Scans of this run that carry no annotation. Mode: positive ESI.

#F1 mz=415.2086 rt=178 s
113.0602:7 135.1185:10 139.0402:7 139.0731:7 147.0858:6 151.0784:7 163.1169:6 170.1025:9 200.9705:8 209.1614:7 210.9787:6 211.1089:7 219.0978:100 220.1017:17 222.1435:7 224.0871:8 224.1467:7 237.1169:11 238.9547:7 255.1383:8 269.1678:7 295.1854:6 308.1723:8 319.1093:6 327.1555:7 330.1792:6 335.1269:9 343.1464:8 346.1540:6 357.1950:8 371.1555:7 381.1646:9 396.2478:6 401.1757:7 410.2074:9 415.2076:13

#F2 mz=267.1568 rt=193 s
65.0810:8 97.1067:6 107.9576:7 113.0963:7 121.1046:6 123.0774:7 123.1156:20 133.1041:8 147.0472:6 151.0745:6 151.1094:10 160.0691:7 164.1208:8 171.0618:6 175.0519:7 183.1332:7 187.1487:7 188.1274:7 189.1235:7 193.0785:6 207.0569:7 207.1366:12 208.0834:8 213.0451:6 218.0681:7 224.0739:7 225.0910:9 236.0623:7 246.0647:7 246.9771:7 249.1886:7 265.1003:7 265.1364:10 265.1695:7 265.1760:13 267.1558:100

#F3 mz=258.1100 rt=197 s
78.9131:8 101.9533:7 109.0987:7 136.0548:7 137.0945:7 147.1148:12 148.0045:7 155.1061:7 157.1015:12 164.0775:7 169.0702:7 170.9525:7 176.0593:8 178.9440:10 179.1440:7 180.9913:8 181.1193:11 192.0900:8 193.0263:7 196.0688:7 199.1099:7 206.0814:7 207.1689:11 213.0974:7 217.0084:7 217.0406:9 219.1003:10 221.0260:8 223.1705:8 230.9680:7 241.0978:8 250.9529:7 254.9604:12 256.1307:8 256.2664:11 258.1092:100

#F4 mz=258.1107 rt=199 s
81.8771:5 93.0451:5 97.0616:5 109.1039:5 127.1133:5 136.0920:5 136.9579:5 144.0864:8 147.0713:6 149.0912:5 155.1171:5 156.0928:6 159.1186:7 169.1020:6 174.0763:6 175.9959:5 178.9479:11 179.1003:5 180.9823:5 181.1223:16 182.9817:5 186.0828:6 186.1157:5 193.0898:6 196.9560:8 199.1295:5 201.0755:5 207.1718:5 210.1066:5 219.0955:9 243.2317:6 254.0586:6 255.0557:5 255.2687:5 256.2629:8 258.1101:100

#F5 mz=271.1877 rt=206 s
109.1062:8 115.0433:7 128.0597:7 137.0199:7 142.0841:7 145.0627:6 146.0881:6 151.0906:8 157.0989:7 159.0809:7 170.9549:6 173.0955:7 176.0459:8 185.0253:7 188.1300:6 189.0730:6 198.0831:7 201.1228:7 205.1109:8 209.0864:7 210.9526:7 213.1627:7 215.1086:10 228.1122:7 229.2107:7 233.0474:7 239.1053:7 244.9387:6 247.0270:6 248.9671:6 252.1522:7 253.1804:8 253.7286:8 255.1692:7 256.2488:8 271.1890:100

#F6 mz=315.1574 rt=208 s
119.0830:10 131.0819:9 133.0971:8 135.0560:8 137.1061:7 157.1072:10 158.9600:8 162.9771:14 163.0338:8 165.0936:8 178.1021:9 180.9787:9 183.1190:8 195.0417:9 195.0990:16 207.1770:10 229.1114:11 231.0949:8 235.0968:11 235.1365:10 236.1264:8 237.1643:10 240.1066:8 242.0628:9 250.1840:8 255.1432:22 263.2480:9 267.2056:8 275.0346:8 287.2061:8 293.0656:8 299.9024:8 301.1514:10 313.0996:9 313.1771:89 315.1556:100

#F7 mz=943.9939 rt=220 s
107.9658:7 173.0537:8 295.1478:6 295.1786:6 335.1379:7 339.1982:6 345.1403:7 345.2697:6 357.1717:7 381.1104:6 434.3314:6 490.2450:7 521.2388:6 635.3443:7 676.4295:6 682.2275:8 691.7007:6 746.9987:6 762.9287:7 788.7003:6 811.9766:9 812.1978:7 812.3339:6 817.3677:7 827.7394:7 847.4099:7 848.1632:7 862.4706:7 868.6833:6 871.6718:6 873.3414:11 880.7386:9 884.0081:6 898.8187:6 943.9932:100

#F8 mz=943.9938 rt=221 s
156.0879:10 208.1093:10 295.1547:12 295.1820:13 301.1136:9 301.1827:9 325.1786:8 374.2025:9 375.2158:8 397.0645:9 399.1811:10 441.3111:9 462.9908:8 492.2787:10 539.7841:9 567.1978:9 613.2997:8 617.2986:11 620.0362:8 626.7548:8 676.7643:9 740.1332:8 743.0004:11 748.8004:9 754.5900:8 789.3264:12 792.9764:10 797.3035:10 826.7663:10 833.6881:10 855.6628:9 857.3113:8 869.2994:9 871.7188:9 895.7399:11 943.9916:100

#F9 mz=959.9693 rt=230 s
109.0959:12 167.1357:9 168.0710:8 193.0844:10 204.0806:13 241.1256:9 256.8931:13 297.2545:8 298.8695:8 301.2138:9 321.1143:8 407.1016:7 486.4099:9 487.1257:8 527.7188:8 536.9810:9 554.2610:7 561.1327:8 605.9482:9 661.2949:8 673.0107:9 690.6177:8 715.4035:9 717.1293:10 754.2184:9 754.6831:9 779.7214:7 837.1917:8 839.1393:8 867.9622:8 868.6307:8 868.7891:7 882.1215:9 915.9750:8 920.8788:8 959.9621:100

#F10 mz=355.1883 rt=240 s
109.1021:4 112.0741:4 135.1139:4 140.9855:4 142.1221:3 154.9783:4 177.1331:5 188.1413:4 193.0704:4 202.0724:4 212.2237:3 219.1245:5 220.9520:4 229.1988:5 235.1549:4 240.1017:5 241.9143:4 248.0730:4 272.0786:4 279.1888:5 280.1979:4 287.1536:4 291.1913:4 295.1647:11 296.1737:6 297.1501:4 313.2840:3 316.8167:4 319.2516:5 322.9428:4 326.8891:4 327.3607:4 328.0525:5 331.9972:4 353.6633:4 355.1884:100

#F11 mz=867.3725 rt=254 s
171.0357:4 437.1930:7 438.2022:6 453.1661:100 454.1700:24 455.1660:11 515.2428:5 757.0195:5 807.3101:5

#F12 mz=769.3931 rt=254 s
101.0069:5 226.9463:4 301.1516:4 355.1851:17 356.1903:11 415.2132:4 437.1938:100 438.1990:29 439.1943:20 470.7747:4 514.0327:4 568.2648:4

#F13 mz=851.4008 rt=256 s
189.0978:4 269.1810:5 355.1997:5 379.8138:6 426.1287:5 435.1988:4 437.1937:100 438.1948:25 438.2550:6 439.1954:14 455.1954:4 461.1811:4 599.2352:4 630.8623:6 666.8392:5 675.9690:5 676.9922:6 683.1688:5 762.0330:4 772.7124:4 776.7953:6 787.9851:4 808.0000:7

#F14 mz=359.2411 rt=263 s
123.1195:6 133.0674:7 135.0792:5 143.0848:6 145.0988:6 161.0981:8 171.1112:6 183.0868:7 187.1078:5 189.0868:5 207.1227:5 209.1212:6 217.0934:5 218.1122:9 220.9343:6 223.9919:5 231.1314:5 250.1149:6 257.1962:5 269.1124:6 275.2130:7 277.1896:5 279.1954:9 280.1847:6 296.0033:5 298.9073:6 308.0536:5 311.8976:6 314.1760:6 326.6554:6 338.8720:5 341.2209:5 343.2239:5 357.1993:18 357.2511:5 359.2384:100

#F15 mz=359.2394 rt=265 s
100.9949:6 113.0898:5 122.0793:5 123.1195:5 136.9737:5 137.1061:5 143.0871:6 149.0936:7 171.0487:5 173.1014:6 177.0907:6 179.1120:5 189.1278:6 207.1685:5 215.0367:5 231.1403:6 233.1448:5 234.0726:5 245.9490:7 252.1871:6 259.1757:5 279.1884:5 281.9296:6 282.8962:5 283.1239:6 288.9285:10 301.1364:5 309.1023:6 314.9135:5 331.1599:5 334.2930:6 338.9048:6 339.9169:6 342.1000:5 357.1891:6 359.2387:100

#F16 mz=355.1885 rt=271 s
109.1041:4 125.0083:3 133.0604:3 161.0956:4 171.0071:3 184.9718:3 220.1185:3 230.7955:3 247.1272:3 250.9370:3 255.0461:3 257.1514:4 267.0309:6 271.0180:4 273.0150:3 276.0423:3 277.0419:5 277.1658:3 279.1976:4 283.9250:3 289.0337:3 292.1974:3 294.9460:3 295.1632:4 297.1478:4 312.1644:4 314.2041:4 333.0933:4 338.1810:3 344.1721:4 353.1357:4 353.1659:3 353.2162:4 353.2644:4 353.6520:3 355.1862:100

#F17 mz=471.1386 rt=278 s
107.0145:8 133.0318:7 135.0098:7 152.0119:8 165.0555:8 177.0578:25 195.0690:23 201.0580:8 207.0625:7 219.0672:52 221.0851:7 227.2775:7 237.0789:72 238.0856:12 239.0808:15 255.0455:71 255.0872:29 256.0471:25 257.0451:13 258.0445:11 273.0560:100 273.1367:8 274.0562:18 275.0519:50 291.0665:55 291.9934:9 293.0654:31 309.0814:8 323.1396:8 329.1565:7 388.2303:8 453.2949:7 461.7025:8 469.3333:7 469.3894:7 471.1378:58

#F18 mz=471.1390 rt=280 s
135.1162:6 147.0134:4 161.0854:4 163.1127:6 173.0647:7 177.0554:14 181.1180:8 195.0682:5 214.1737:4 219.0677:35 220.0734:9 236.7937:5 237.0802:34 238.0838:8 255.0468:77 255.0878:14 256.0511:7 257.0424:15 258.0461:4 273.0558:100 273.1028:6 274.0589:11 275.0527:32 291.0676:77 292.0636:15 293.0635:20 333.0546:4 399.1828:5 469.2459:5 469.2779:6 469.3291:5 471.1351:47

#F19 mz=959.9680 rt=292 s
234.2005:4 244.1389:5 253.0824:6 291.1845:5 344.8481:5 361.2379:5 369.1566:5 369.2637:5 395.2025:6 409.2003:5 647.0059:5 648.0340:5 648.7334:6 657.8546:5 723.8925:5 734.7013:5 737.3958:5 748.3862:5 768.0110:5 788.8454:5 789.5051:7 791.7773:6 824.7128:6 841.8104:5 842.7288:5 843.5380:5 845.0300:5 853.4459:5 866.3089:6 886.2342:6 890.8024:5 892.1572:5 902.1665:4 907.5548:5 922.8301:4 959.9669:100

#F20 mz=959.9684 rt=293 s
263.1545:5 399.2408:6 413.0423:6 497.0772:6 584.1017:5 683.7411:5 790.6243:6 817.1856:6 819.7308:5 826.4001:7 829.1716:8 834.3491:6 840.8235:7 845.4874:5 864.6288:6 867.9551:4 871.0079:5 873.2414:8 881.2289:6 881.6663:6 891.6583:5 895.6744:7 897.7306:5 908.1668:5 957.5280:6 959.9612:100

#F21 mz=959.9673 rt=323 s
181.1181:6 313.1678:6 355.2071:5 521.2507:6 544.8083:7 564.7451:5 588.3375:4 658.9885:6 670.1995:5 689.3733:5 689.5980:5 719.3375:5 728.1937:5 746.4113:4 756.6964:6 759.1127:5 771.7002:5 772.1481:6 775.6030:6 788.0856:5 795.6016:5 806.8634:6 819.8846:5 844.0470:6 848.9285:5 853.1845:8 859.7664:6 871.1371:5 881.3235:8 883.1857:5 884.4341:7 891.7534:5 900.7087:5 933.8977:5 958.2621:6 959.9681:100

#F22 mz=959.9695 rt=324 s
135.0538:5 140.9619:5 299.1895:8 477.2484:5 514.1906:5 573.2193:5 606.9675:6 611.7578:6 662.5083:5 668.7678:5 721.1855:6 754.6227:5 774.9767:5 779.6212:7 788.3202:8 794.2043:5 794.6979:5 813.3609:6 842.1167:6 852.7659:5 862.2893:5 870.7905:8 872.6709:7 885.6716:6 886.9159:6 888.6831:5 901.8918:5 931.7032:8 957.9935:9 959.9645:100

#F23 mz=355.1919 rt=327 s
127.0415:1 149.0985:1 154.2013:1 195.1807:1 219.1687:1 230.9226:1 243.0052:1 253.8587:1 259.0860:1 261.1812:1 263.1673:1 275.1568:1 280.1846:1 285.1974:1 288.9174:1 292.0478:1 293.0623:1 295.8115:1 303.8724:1 304.7021:1 311.1633:1 312.1612:1 315.9529:1 322.3458:1 323.7159:1 325.1819:11 326.1842:4 327.1747:2 334.8901:1 336.1479:1 337.2398:1 340.1702:1 352.9188:1 353.1881:2 353.2646:1 355.1914:100

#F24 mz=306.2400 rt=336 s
107.0866:8 117.0933:6 137.1225:6 162.9754:7 173.1035:6 181.9467:6 185.9308:6 194.9946:7 205.0969:8 207.1010:13 212.2411:7 238.9640:6 240.9927:5 245.8867:7 250.0834:6 253.9095:6 263.9106:6 265.0596:5 272.9526:7 273.1302:7 274.1476:6 275.1919:9 304.2973:6 306.2396:100

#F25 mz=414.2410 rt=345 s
93.0681:7 109.1021:7 123.9180:8 132.1208:10 140.0724:8 160.0716:10 177.1033:8 203.0781:9 204.1402:9 219.1102:7 222.1399:8 247.1398:7 258.1866:8 274.1640:8 284.2571:7 287.1628:8 292.1839:8 295.1614:8 298.8728:7 299.8267:8 327.1735:9 328.1498:9 331.2107:8 335.2253:10 344.2718:9 352.0594:8 356.8031:11 371.1639:14 372.8830:8 383.2664:28 384.2694:27 393.8742:8 394.7042:9 397.0921:7 403.2194:10 414.2411:100

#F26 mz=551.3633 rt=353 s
251.1293:4 263.1314:41 264.1344:4 269.1401:3 279.1935:2 281.1413:30 282.1438:6 295.1586:46 296.1625:9 299.1516:8 313.1679:59 314.1726:6 331.1775:20 332.1821:2 551.3617:100

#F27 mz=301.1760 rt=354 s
114.9836:2 129.0663:3 149.1326:3 167.0481:3 189.1696:3 224.9491:3 258.2811:2 301.1746:100

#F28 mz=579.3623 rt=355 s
137.0619:5 139.0755:5 195.0501:5 200.0208:5 205.1197:5 208.0002:5 263.1028:5 272.0983:5 279.1956:9 281.1349:5 288.0954:5 289.0970:5 291.0963:6 301.1734:100 302.1771:20 309.1164:6 318.1573:5 319.2161:5 320.1377:6 320.2277:8 321.1278:25 321.1811:15 323.1476:5 324.2138:8 341.1690:7 355.1921:5 356.1868:5 494.3430:5 515.3076:5 537.3686:4 547.3300:8 557.3713:5 558.4061:5 562.3398:9 577.2673:5 579.3594:60

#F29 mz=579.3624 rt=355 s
95.0855:4 97.1048:4 109.0980:4 189.1280:7 271.1440:4 273.1830:4 279.1952:4 296.1028:4 301.1745:85 302.1790:26 303.1809:7 305.1751:5 319.1460:8 319.2271:6 320.2263:7 321.1299:21 321.1796:9 322.1374:7 322.1876:8 323.1774:4 326.1738:5 341.1693:10 352.1643:4 399.0939:4 434.7508:4 533.3139:5 537.3787:10 546.3151:4 547.3481:8 557.3741:5 558.3826:9 562.3308:5 563.3242:6 564.3435:5 577.3416:6 579.3599:100

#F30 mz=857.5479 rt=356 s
301.1761:100 302.1784:28 303.1831:7 551.3593:4 579.3582:16 580.3636:6 857.5481:60

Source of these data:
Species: Cyanobacteria
Acquired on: maXis
Preparation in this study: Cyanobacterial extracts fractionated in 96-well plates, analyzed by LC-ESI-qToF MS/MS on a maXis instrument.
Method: LC-ESI-qToF MS/MS, maXis
Dataset: Cyanobacteria
